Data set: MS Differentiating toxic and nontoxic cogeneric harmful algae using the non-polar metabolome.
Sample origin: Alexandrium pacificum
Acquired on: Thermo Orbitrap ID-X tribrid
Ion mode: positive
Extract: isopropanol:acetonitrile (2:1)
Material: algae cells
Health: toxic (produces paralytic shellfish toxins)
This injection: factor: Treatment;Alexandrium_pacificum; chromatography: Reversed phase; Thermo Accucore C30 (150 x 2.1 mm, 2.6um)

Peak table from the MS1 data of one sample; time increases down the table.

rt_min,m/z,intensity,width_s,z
4.16,652.551,6.5e5,6,-
4.17,658.541,1.8e6,8,1
4.17,367.336,5.3e5,4,1
4.17,437.345,5.0e5,14,-
4.18,778.547,9.1e5,4,1
4.18,764.625,1.0e6,4,1
4.18,800.529,9.9e5,4,1
4.18,790.538,5.4e5,5,1
4.19,1000.724,2.2e6,5,1
4.19,930.645,1.9e6,5,1
4.19,628.494,1.7e6,6,-
4.19,1014.739,1.2e6,4,1
4.19,935.601,5.2e5,3,1
4.20,425.447,4.1e6,6,1
4.20,958.677,1.6e6,4,1
4.20,602.478,9.1e5,7,1
4.21,512.551,1.9e6,4,1
4.21,526.567,1.1e6,5,1
4.21,780.596,5.6e5,4,1
4.22,766.583,8.5e5,4,1
4.22,629.497,8.4e5,6,-
4.23,635.465,2.5e6,8,1
4.23,560.467,9.7e5,7,1
4.23,764.544,5.9e5,4,1
4.24,558.488,5.8e5,4,1
4.24,602.514,5.7e5,9,-
4.25,576.499,1.8e6,4,1
4.25,1297.956,8.2e5,3,1
4.25,636.520,6.7e5,6,1
4.25,790.640,5.9e5,3,1
4.25,451.462,5.7e5,5,-
4.26,714.588,1.9e6,6,1
4.26,625.552,1.4e6,5,1
4.26,701.454,1.1e6,6,1
4.26,1271.940,1.1e6,5,1
4.26,750.603,5.4e5,6,1
4.27,1347.971,3.1e6,5,1
4.27,609.449,2.4e6,6,1
4.27,784.630,1.2e6,5,1
4.27,802.619,1.2e6,4,1
4.27,632.525,1.1e6,6,1
4.28,663.499,3.9e6,4,1
4.28,587.467,8.5e5,4,-
4.28,753.468,6.7e5,6,1
4.29,775.533,3.1e6,5,1
4.29,707.536,2.1e6,6,1
4.29,335.258,2.1e6,5,1
4.29,645.488,1.8e6,4,1
4.29,798.609,8.9e5,5,1
4.29,285.242,5.6e5,4,-
4.29,724.532,4.7e5,6,1
4.30,173.448,5.6e5,6,-
4.30,970.682,3.2e6,4,1
4.30,690.507,2.6e6,4,1
4.31,651.567,2.6e6,7,1
4.31,768.635,2.2e6,4,1
4.31,810.573,1.2e6,4,1
4.31,975.638,5.6e5,3,1
4.31,778.560,4.9e5,4,1
4.31,944.698,4.9e5,4,1
4.31,1352.041,4.8e5,3,1
4.32,716.487,5.5e5,3,1
4.32,416.373,5.1e5,18,-
4.33,717.581,6.5e5,4,1
4.34,694.505,1.0e6,4,-
4.34,602.514,9.4e5,4,1
4.35,633.524,2.2e6,4,1
4.36,675.571,3.0e6,4,1
4.36,689.586,1.5e6,4,1
4.36,828.635,1.4e6,5,1
4.36,720.599,5.2e5,4,1
4.37,588.466,4.6e6,4,1
4.37,1402.057,8.0e5,4,1
4.38,757.552,3.4e6,4,1
4.38,706.541,1.9e6,5,1
4.38,814.635,9.3e5,5,1
4.38,534.452,7.2e5,4,-
4.38,773.591,5.5e5,5,-
4.39,713.514,4.1e6,4,1
4.39,385.274,3.1e6,4,1
4.39,1448.003,3.0e6,4,1
4.39,894.682,2.6e6,4,1
4.39,677.583,1.6e6,4,1
4.39,695.504,1.5e6,4,-
4.39,715.566,1.5e6,5,1
4.39,696.507,1.2e6,3,1
4.39,800.619,1.1e6,4,1
4.39,718.541,9.0e5,4,1
4.39,752.473,8.4e5,6,1
4.39,698.539,7.6e5,5,1
4.39,786.603,6.0e5,4,1
4.39,958.677,5.1e5,5,1
4.39,771.567,5.0e5,3,-
4.40,1443.048,7.7e5,4,1
4.41,579.510,1.2e6,4,-
4.41,509.504,7.7e5,3,1
4.41,803.484,6.5e5,6,1
4.41,596.609,6.3e5,3,-
4.41,626.536,6.3e5,9,-
4.41,540.535,5.7e5,7,1
4.41,740.544,5.6e5,6,1
4.41,746.614,5.4e5,4,-
4.41,774.548,5.4e5,4,-
4.41,744.556,5.3e5,4,-
4.41,1002.739,2.4e6,5,1
4.41,1016.755,2.0e6,4,1
4.41,751.470,1.7e6,6,-
4.41,1297.956,1.7e6,6,1
4.41,592.650,1.6e6,4,1
4.41,961.696,9.9e5,4,1
4.42,1325.003,1.2e6,4,1
4.42,677.619,1.1e6,4,1
4.42,715.602,8.5e5,4,1
4.42,1303.021,8.1e5,4,1
4.43,545.456,2.0e6,3,1
4.43,701.586,1.6e6,5,1
4.43,335.258,6.6e5,6,-
4.44,563.467,2.2e6,6,1
4.44,608.525,1.7e6,6,1
4.44,960.692,1.4e6,5,-
4.44,659.539,1.3e6,6,1
4.44,635.572,1.1e6,4,1
4.44,691.635,6.0e5,4,1
4.45,605.525,2.5e6,11,-
4.45,650.583,9.5e5,4,1
4.45,569.435,5.3e5,6,-
4.46,1147.909,3.8e6,3,1
4.46,1180.021,1.6e6,3,1
4.46,1174.956,1.4e6,5,1
4.46,627.507,1.2e6,6,1
4.46,1072.699,8.6e5,4,1
4.46,289.216,7.3e5,10,1
4.46,594.509,7.0e5,7,1
4.46,1171.909,5.5e5,4,-
4.46,745.558,5.3e5,7,1
4.47,766.560,2.9e6,7,1
4.47,369.352,1.3e6,7,-
4.47,733.645,1.2e6,6,1
4.47,562.483,8.0e5,6,-
4.47,706.541,7.9e5,3,-
4.47,775.549,7.6e5,6,1
4.47,601.423,7.1e5,5,1
4.47,1202.003,6.1e5,4,1
4.47,679.562,5.7e5,4,1
4.47,577.519,5.1e5,6,-
4.47,596.525,5.0e5,3,1
4.48,825.549,3.0e6,3,1
4.48,771.573,1.6e6,4,1
4.48,603.535,8.5e5,4,1
4.48,1098.715,7.4e5,5,1
4.48,554.493,4.7e5,4,1
4.49,661.480,3.8e6,3,1
4.49,814.619,1.4e6,2,1
4.49,611.465,1.3e6,3,1
4.49,681.528,1.2e6,4,-
4.49,846.609,1.2e6,5,1
4.49,872.604,1.0e6,2,-
4.49,797.531,9.9e5,3,1
4.49,566.478,8.8e5,6,1
4.49,685.480,8.5e5,3,1
4.49,851.564,7.3e5,3,1
4.49,912.635,7.1e5,9,1
4.49,782.572,6.4e5,7,1
4.49,678.509,6.2e5,2,1
4.49,704.525,5.3e5,2,-
4.49,896.640,5.0e5,8,1
4.50,606.509,2.4e6,3,1
4.50,592.494,1.3e6,5,1
4.50,1197.924,1.1e6,3,1
4.50,639.498,5.5e5,3,1
4.50,705.578,5.1e5,4,1
4.51,694.541,8.9e5,4,1
4.51,922.677,7.7e5,3,1
4.51,597.449,6.9e5,3,-
4.52,668.525,2.2e6,4,1
4.52,1224.972,1.0e6,3,1
4.52,1221.924,2.9e6,4,1
4.52,651.439,2.2e6,6,1
4.52,569.456,1.1e6,4,1
4.52,725.518,9.4e5,5,1
4.52,313.274,7.6e5,6,1
4.52,640.530,7.4e5,5,1
4.52,687.496,6.4e5,5,1
4.52,616.494,6.3e5,4,-
4.52,588.470,5.6e5,5,-
4.52,1195.909,5.1e5,4,1
4.53,595.472,4.5e6,4,1
4.53,631.540,2.7e6,6,1
4.53,850.617,1.7e6,6,1
4.53,606.529,1.1e6,10,1
4.53,173.448,7.0e5,7,-
4.53,477.478,5.7e5,3,-
4.53,642.509,4.8e5,7,1
4.54,720.562,4.1e6,4,1
4.54,1242.985,1.0e6,4,1
4.54,311.237,9.8e5,4,-
4.54,385.274,9.7e5,6,1
4.54,587.467,8.9e5,5,-
4.54,700.588,7.5e5,5,-
4.55,750.586,2.2e6,5,1
